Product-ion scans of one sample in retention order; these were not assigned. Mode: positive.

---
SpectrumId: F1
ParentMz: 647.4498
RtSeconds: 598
peak_list:
  647.449: 100
  158.963: 24
  378.917: 18
  294.942: 17
  604.774: 17
  431.278: 16
  535.308: 16
  395.148: 16
  466.530: 15
  523.278: 15

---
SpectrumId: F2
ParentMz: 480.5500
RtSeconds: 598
peak_list:
  480.548: 100
  444.424: 11
  268.138: 10
  333.205: 9
  200.960: 9
  135.010: 9
  161.048: 8
  184.890: 8
  219.103: 8
  478.524: 8

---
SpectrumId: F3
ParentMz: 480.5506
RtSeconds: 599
peak_list:
  480.552: 100
  216.917: 11
  242.280: 11
  140.962: 8
  478.528: 8
  343.230: 8
  293.178: 8
  246.127: 7
  306.879: 7
  218.924: 7

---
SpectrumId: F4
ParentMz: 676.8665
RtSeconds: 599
peak_list:
  200.953: 100
  336.931: 70
  226.957: 35
  404.919: 32
  270.981: 25
  394.293: 19
  338.930: 18
  150.127: 18
  158.967: 18
  438.884: 17

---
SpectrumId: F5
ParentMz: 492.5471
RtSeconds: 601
peak_list:
  492.548: 100
  200.950: 39
  158.964: 23
  102.066: 20
  129.984: 17
  490.537: 16
  144.103: 16
  490.502: 16
  236.124: 16
  251.116: 15

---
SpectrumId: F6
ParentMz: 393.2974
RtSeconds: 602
peak_list:
  335.194: 100
  109.029: 97
  393.292: 95
  120.987: 92
  391.193: 82
  391.347: 79
  180.023: 68
  132.985: 65
  134.099: 64
  149.139: 64

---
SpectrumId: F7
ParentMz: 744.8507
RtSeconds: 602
peak_list:
  200.952: 100
  336.923: 39
  404.918: 23
  184.088: 19
  294.937: 18
  424.935: 18
  513.007: 17
  216.917: 16
  235.088: 15
  466.523: 15

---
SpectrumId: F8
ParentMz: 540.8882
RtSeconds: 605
peak_list:
  200.954: 100
  135.007: 16
  251.118: 15
  284.295: 14
  107.965: 14
  132.991: 14
  360.858: 13
  538.549: 13
  238.898: 12
  164.935: 12

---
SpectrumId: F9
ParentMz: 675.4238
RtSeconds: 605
peak_list:
  200.951: 100
  336.932: 54
  337.862: 23
  628.525: 20
  378.934: 16
  268.940: 16
  253.878: 15
  226.953: 14
  158.965: 14
  401.050: 14

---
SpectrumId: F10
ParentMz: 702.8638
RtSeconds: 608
peak_list:
  226.951: 100
  362.927: 51
  158.965: 26
  430.915: 19
  459.308: 19
  369.857: 14
  245.965: 13
  249.172: 13
  336.133: 13
  457.276: 13

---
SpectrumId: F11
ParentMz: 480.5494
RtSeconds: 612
peak_list:
  480.548: 100
  242.289: 3
  226.247: 2
  228.266: 2
  137.129: 2
  283.160: 2
  284.337: 2
  420.313: 2
  363.291: 2
  418.332: 2

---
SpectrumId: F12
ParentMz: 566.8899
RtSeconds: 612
peak_list:
  226.952: 100
  158.963: 62
  294.933: 17
  228.962: 14
  252.871: 12
  465.275: 12
  202.916: 11
  260.888: 10
  295.947: 10
  227.946: 9

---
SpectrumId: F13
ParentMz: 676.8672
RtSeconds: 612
peak_list:
  336.925: 100
  200.950: 62
  540.878: 38
  404.914: 33
  226.949: 29
  472.908: 29
  270.982: 25
  613.773: 21
  480.563: 20
  540.354: 20

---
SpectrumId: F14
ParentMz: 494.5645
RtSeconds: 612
peak_list:
  494.565: 100
  492.549: 35
  158.966: 19
  289.132: 12
  200.949: 12
  291.200: 12
  283.274: 11
  381.306: 11
  222.978: 11
  270.322: 11

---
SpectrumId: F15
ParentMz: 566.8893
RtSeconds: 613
peak_list:
  226.952: 100
  158.963: 67
  405.190: 12
  294.939: 11
  565.303: 11
  227.962: 10
  249.900: 10
  174.941: 9
  564.617: 9
  414.199: 9

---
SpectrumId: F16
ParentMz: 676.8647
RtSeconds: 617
peak_list:
  200.952: 100
  226.951: 31
  336.924: 25
  673.493: 19
  277.181: 18
  447.912: 18
  429.225: 17
  673.444: 17
  347.218: 17
  321.160: 16

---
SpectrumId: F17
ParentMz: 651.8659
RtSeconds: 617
peak_list:
  226.951: 100
  158.962: 44
  244.983: 43
  362.926: 26
  304.147: 24
  311.006: 19
  648.482: 18
  258.914: 17
  244.945: 17
  455.292: 17

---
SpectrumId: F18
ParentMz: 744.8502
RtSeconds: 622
peak_list:
  472.901: 100
  336.931: 56
  404.914: 41
  226.946: 38
  566.883: 35
  406.954: 34
  541.808: 29
  200.950: 23
  265.954: 23
  741.484: 21

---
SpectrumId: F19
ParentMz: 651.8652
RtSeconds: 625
peak_list:
  226.952: 100
  158.963: 47
  294.939: 29
  242.937: 27
  107.969: 21
  243.947: 21
  310.925: 21
  462.314: 17
  466.530: 17
  193.096: 16

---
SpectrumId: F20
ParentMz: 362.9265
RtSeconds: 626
peak_list:
  158.963: 100
  90.976: 46
  86.995: 35
  254.877: 32
  219.059: 31
  305.167: 31
  226.948: 28
  279.117: 28
  347.168: 28
  361.182: 26

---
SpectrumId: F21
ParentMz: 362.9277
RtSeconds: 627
peak_list:
  158.965: 100
  320.128: 47
  90.981: 44
  222.967: 42
  286.945: 42
  226.982: 41
  184.887: 39
  232.050: 32
  226.950: 31
  223.146: 30

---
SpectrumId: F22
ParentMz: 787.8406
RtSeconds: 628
peak_list:
  226.954: 100
  447.899: 36
  378.920: 27
  362.927: 26
  216.922: 23
  344.230: 21
  652.886: 18
  310.926: 18
  468.553: 18
  363.205: 18

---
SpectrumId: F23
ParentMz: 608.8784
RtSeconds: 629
peak_list:
  200.953: 100
  283.261: 23
  226.950: 22
  158.966: 20
  269.960: 14
  252.882: 14
  337.864: 13
  574.845: 13
  494.557: 13
  242.051: 13

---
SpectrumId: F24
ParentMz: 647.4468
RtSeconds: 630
peak_list:
  647.450: 100
  226.953: 21
  535.326: 18
  200.952: 17
  286.904: 13
  543.858: 12
  243.949: 12
  536.301: 12
  589.499: 12
  645.512: 12

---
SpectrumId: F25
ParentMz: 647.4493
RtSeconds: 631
peak_list:
  647.450: 100
  144.095: 14
  645.546: 13
  226.947: 10
  268.940: 10
  395.896: 9
  611.344: 9
  645.273: 9
  362.908: 9
  509.098: 9

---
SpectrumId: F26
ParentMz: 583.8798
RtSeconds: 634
peak_list:
  226.955: 100
  243.943: 50
  294.938: 33
  379.915: 27
  309.177: 20
  393.291: 17
  269.237: 16
  451.327: 15
  201.886: 15
  228.956: 15

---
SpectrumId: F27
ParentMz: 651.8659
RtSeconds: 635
peak_list:
  226.952: 100
  649.465: 74
  243.941: 34
  158.968: 29
  648.455: 25
  537.332: 18
  446.945: 17
  378.917: 15
  494.557: 14
  242.943: 14

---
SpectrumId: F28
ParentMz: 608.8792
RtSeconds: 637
peak_list:
  200.954: 100
  226.952: 36
  336.924: 28
  135.005: 23
  605.418: 18
  158.971: 16
  443.171: 16
  246.949: 15
  283.258: 15
  129.986: 14

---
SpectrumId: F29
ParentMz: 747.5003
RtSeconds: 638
peak_list:
  747.504: 100
  200.956: 46
  336.926: 42
  226.950: 32
  687.464: 26
  404.922: 24
  270.974: 24
  406.845: 22
  540.369: 18
  745.593: 17

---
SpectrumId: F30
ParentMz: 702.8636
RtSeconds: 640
peak_list:
  226.951: 100
  362.923: 26
  158.964: 22
  294.935: 19
  295.936: 12
  365.010: 9
  498.893: 8
  431.909: 8
  635.451: 7
  493.281: 6

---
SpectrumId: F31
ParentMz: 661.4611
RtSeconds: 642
peak_list:
  661.468: 100
  226.949: 19
  549.346: 17
  179.076: 15
  602.450: 14
  277.185: 14
  363.949: 14
  150.130: 13
  291.194: 13
  375.937: 12

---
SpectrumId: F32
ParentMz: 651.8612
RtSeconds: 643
peak_list:
  226.952: 100
  243.944: 25
  649.448: 21
  158.965: 20
  311.991: 14
  421.908: 14
  174.957: 13
  227.961: 13
  177.170: 12
  270.975: 12

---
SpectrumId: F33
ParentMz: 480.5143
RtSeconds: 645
peak_list:
  480.514: 100
  256.267: 29
  259.129: 15
  107.970: 14
  468.135: 14
  412.334: 14
  233.067: 14
  229.221: 13
  226.949: 13
  129.989: 13

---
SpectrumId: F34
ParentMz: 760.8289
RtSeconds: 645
peak_list:
  226.952: 100
  200.953: 49
  413.260: 24
  354.888: 22
  420.880: 22
  494.558: 22
  243.942: 19
  598.834: 19
  279.858: 18
  543.403: 18

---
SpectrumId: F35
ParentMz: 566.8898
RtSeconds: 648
peak_list:
  226.952: 100
  158.965: 48
  294.945: 25
  227.954: 12
  564.339: 12
  160.970: 11
  238.958: 10
  525.315: 10
  135.008: 10
  228.959: 10

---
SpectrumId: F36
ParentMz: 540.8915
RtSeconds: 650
peak_list:
  200.951: 100
  226.952: 26
  149.049: 18
  197.980: 16
  132.987: 16
  333.157: 15
  506.323: 15
  347.197: 15
  438.845: 15
  193.082: 15

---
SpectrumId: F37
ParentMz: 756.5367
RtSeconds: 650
peak_list:
  756.528: 100
  226.949: 54
  265.964: 46
  150.129: 30
  294.938: 25
  205.125: 22
  336.921: 21
  599.865: 21
  362.940: 20
  226.991: 20

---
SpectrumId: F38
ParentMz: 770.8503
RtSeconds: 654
peak_list:
  226.950: 100
  362.928: 50
  430.918: 41
  294.939: 33
  158.964: 31
  498.895: 15
  499.938: 12
  163.822: 12
  432.935: 12
  413.271: 11

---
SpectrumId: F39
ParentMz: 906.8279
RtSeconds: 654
peak_list:
  430.912: 100
  226.951: 85
  498.897: 62
  362.925: 59
  158.963: 27
  566.886: 22
  294.941: 21
  120.983: 20
  287.084: 19
  515.877: 19

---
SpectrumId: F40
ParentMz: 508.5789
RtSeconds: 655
peak_list:
  508.579: 100
  506.566: 22
  319.162: 13
  304.102: 12
  122.097: 12
  226.951: 12
  242.297: 12
  158.958: 11
  372.166: 11
  371.150: 11

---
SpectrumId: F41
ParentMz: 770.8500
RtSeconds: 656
peak_list:
  226.953: 100
  362.925: 69
  294.940: 53
  430.915: 29
  227.954: 17
  184.077: 16
  363.934: 12
  501.868: 11
  299.133: 11
  422.885: 11

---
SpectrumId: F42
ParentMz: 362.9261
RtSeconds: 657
peak_list:
  158.965: 100
  90.977: 66
  226.948: 65
  160.975: 31
  95.082: 28
  307.158: 28
  179.149: 28
  232.055: 27
  228.950: 25
  219.174: 24

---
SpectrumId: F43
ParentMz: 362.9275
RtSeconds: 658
peak_list:
  158.964: 100
  226.948: 32
  240.056: 18
  159.974: 17
  150.122: 17
  266.140: 15
  90.976: 14
  227.954: 14
  268.301: 14
  361.237: 14

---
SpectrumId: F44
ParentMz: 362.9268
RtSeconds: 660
peak_list:
  158.966: 100
  226.953: 57
  199.090: 32
  212.049: 32
  193.082: 29
  90.973: 29
  232.057: 29
  338.167: 26
  242.053: 25
  230.065: 25

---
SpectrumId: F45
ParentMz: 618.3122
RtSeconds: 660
peak_list:
  521.223: 100
  523.223: 44
  522.226: 39
  333.066: 35
  524.223: 21
  315.056: 19
  317.055: 12
  577.290: 12
  335.060: 10
  334.072: 6

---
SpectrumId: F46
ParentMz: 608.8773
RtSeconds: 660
peak_list:
  200.953: 100
  226.950: 43
  336.923: 25
  158.963: 21
  265.962: 17
  135.003: 14
  270.986: 14
  338.848: 14
  275.022: 13
  426.846: 13

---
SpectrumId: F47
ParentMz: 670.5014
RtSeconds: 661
peak_list:
  670.500: 100
  226.951: 59
  158.963: 45
  243.943: 23
  301.143: 22
  421.914: 22
  271.016: 22
  296.327: 22
  336.925: 22
  242.924: 21

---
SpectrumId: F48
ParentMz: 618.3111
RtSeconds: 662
peak_list:
  521.222: 100
  523.222: 43
  522.231: 27
  333.063: 27
  315.054: 17
  524.226: 16
  335.064: 15
  577.273: 15
  281.015: 11
  579.267: 11

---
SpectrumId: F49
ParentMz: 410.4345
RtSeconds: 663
peak_list:
  410.432: 100
  158.155: 52
  150.129: 46
  135.000: 21
  140.959: 19
  301.146: 19
  159.152: 18
  365.224: 18
  186.190: 17
  96.084: 16

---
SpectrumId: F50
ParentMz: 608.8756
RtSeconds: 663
peak_list:
  200.955: 100
  336.931: 42
  226.952: 36
  158.964: 31
  543.310: 22
  132.987: 17
  321.874: 16
  310.943: 16
  561.359: 16
  355.065: 15

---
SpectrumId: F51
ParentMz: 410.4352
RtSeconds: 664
peak_list:
  410.435: 100
  158.154: 76
  150.129: 35
  159.152: 12
  98.100: 11
  186.192: 10
  189.014: 9
  371.171: 9
  349.336: 9
  277.065: 9

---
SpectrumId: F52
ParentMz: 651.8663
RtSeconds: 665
peak_list:
  226.953: 100
  200.950: 37
  158.965: 36
  243.938: 32
  347.230: 16
  310.919: 14
  267.116: 14
  249.932: 13
  294.941: 13
  123.048: 13

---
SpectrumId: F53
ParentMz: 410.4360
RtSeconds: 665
peak_list:
  158.152: 100
  410.437: 52
  150.128: 29
  322.338: 27
  151.124: 23
  150.149: 21
  366.362: 20
  281.178: 20
  183.059: 19
  134.998: 18

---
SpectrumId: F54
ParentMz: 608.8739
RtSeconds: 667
peak_list:
  200.951: 100
  226.948: 34
  135.004: 31
  158.964: 16
  489.337: 15
  224.102: 14
  319.143: 14
  606.873: 13
  155.966: 13
  161.022: 12

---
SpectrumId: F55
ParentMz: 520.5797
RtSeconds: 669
peak_list:
  520.574: 100
  484.248: 21
  518.284: 20
  518.357: 19
  419.316: 18
  351.174: 17
  123.118: 16
  463.232: 16
  366.909: 15
  328.241: 14

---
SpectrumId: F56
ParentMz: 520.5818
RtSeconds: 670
peak_list:
  520.578: 100
  495.313: 15
  458.325: 15
  271.314: 14
  518.550: 13
  158.964: 13
  517.362: 13
  193.162: 12
  165.101: 12
  268.291: 11

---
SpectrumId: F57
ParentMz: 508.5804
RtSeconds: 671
peak_list:
  508.581: 100
  371.165: 4
  506.554: 4
  249.108: 3
  244.945: 3
  318.804: 3
  408.428: 2
  292.843: 2
  193.083: 2
  302.225: 2

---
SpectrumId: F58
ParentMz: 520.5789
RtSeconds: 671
peak_list:
  520.584: 100
  517.852: 25
  518.568: 20
  123.118: 18
  517.671: 18
  518.372: 17
  226.251: 17
  387.174: 17
  502.359: 17
  283.141: 16

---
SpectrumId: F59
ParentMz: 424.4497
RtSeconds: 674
peak_list:
  424.447: 100
  200.200: 21
  184.885: 16
  340.365: 13
  228.088: 12
  256.278: 11
  173.175: 11
  171.063: 10
  422.145: 10
  172.169: 9

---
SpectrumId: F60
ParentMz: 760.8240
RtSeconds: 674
peak_list:
  226.950: 100
  200.949: 34
  216.922: 27
  352.898: 25
  218.914: 21
  362.929: 18
  432.913: 17
  242.926: 16
  284.912: 16
  404.916: 16

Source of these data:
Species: Acropora yongei
Mass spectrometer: maXis
Material: coral tissue extract
Method: C18 UPLC, positive ESI, maXis Q-TOF
Extract: 70% methanol
Study: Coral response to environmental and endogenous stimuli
